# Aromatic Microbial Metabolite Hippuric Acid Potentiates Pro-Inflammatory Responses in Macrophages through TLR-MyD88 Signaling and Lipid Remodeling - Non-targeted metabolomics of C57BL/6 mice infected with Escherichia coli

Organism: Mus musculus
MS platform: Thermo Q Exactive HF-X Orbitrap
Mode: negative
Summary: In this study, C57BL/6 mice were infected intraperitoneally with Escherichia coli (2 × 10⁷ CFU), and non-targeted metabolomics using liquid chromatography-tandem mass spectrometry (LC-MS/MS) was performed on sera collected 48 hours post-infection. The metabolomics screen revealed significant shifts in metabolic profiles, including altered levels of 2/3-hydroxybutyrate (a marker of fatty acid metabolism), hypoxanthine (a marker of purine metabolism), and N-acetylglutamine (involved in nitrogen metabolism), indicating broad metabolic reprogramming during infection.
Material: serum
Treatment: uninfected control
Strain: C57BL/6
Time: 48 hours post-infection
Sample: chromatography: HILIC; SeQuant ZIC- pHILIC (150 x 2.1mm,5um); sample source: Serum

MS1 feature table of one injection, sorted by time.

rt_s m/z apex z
1119 196.8950 3.2e5 -
1120 191.0199 2.4e6 -
1120 272.9244 3.5e5 -
1120 276.8806 2.5e5 -
1123 101.0608 1.0e6 -
1123 176.9609 7.9e5 -
1123 374.8671 4.5e5 -
1124 86.9747 2.0e6 -
1124 234.9361 1.6e6 -
1124 214.9369 1.3e6 1
1124 372.8909 5.8e5 -
1125 219.1756 3.1e6 -
1125 138.0197 2.4e6 -
1125 94.9903 5.8e5 -
1125 174.9623 3.7e5 -
1126 93.0346 2.8e6 -
1126 87.0452 7.0e5 -
1127 194.9060 1.9e6 -
1129 219.1756 2.8e6 -
1129 374.8791 1.3e6 -
1129 94.9929 1.2e6 -
1129 216.9255 1.0e6 -
1129 115.0765 9.7e5 -
1129 200.9533 2.6e5 -
1130 84.0091 3.5e6 -
1130 191.0199 2.4e6 -
1130 116.9286 2.4e6 -
1130 143.1078 1.5e6 -
1130 334.8491 4.9e5 -
1130 249.8850 3.1e5 -
1133 91.0221 1.8e6 -
1133 94.9930 1.3e6 -
1133 392.8775 1.2e6 -
1133 550.8436 3.4e5 -
1134 157.1234 1.5e6 -
1134 121.0295 1.2e6 -
1136 116.9286 3.4e6 -
1137 234.9237 2.1e6 -
1137 252.9343 8.2e5 -
1137 330.9117 3.1e5 -
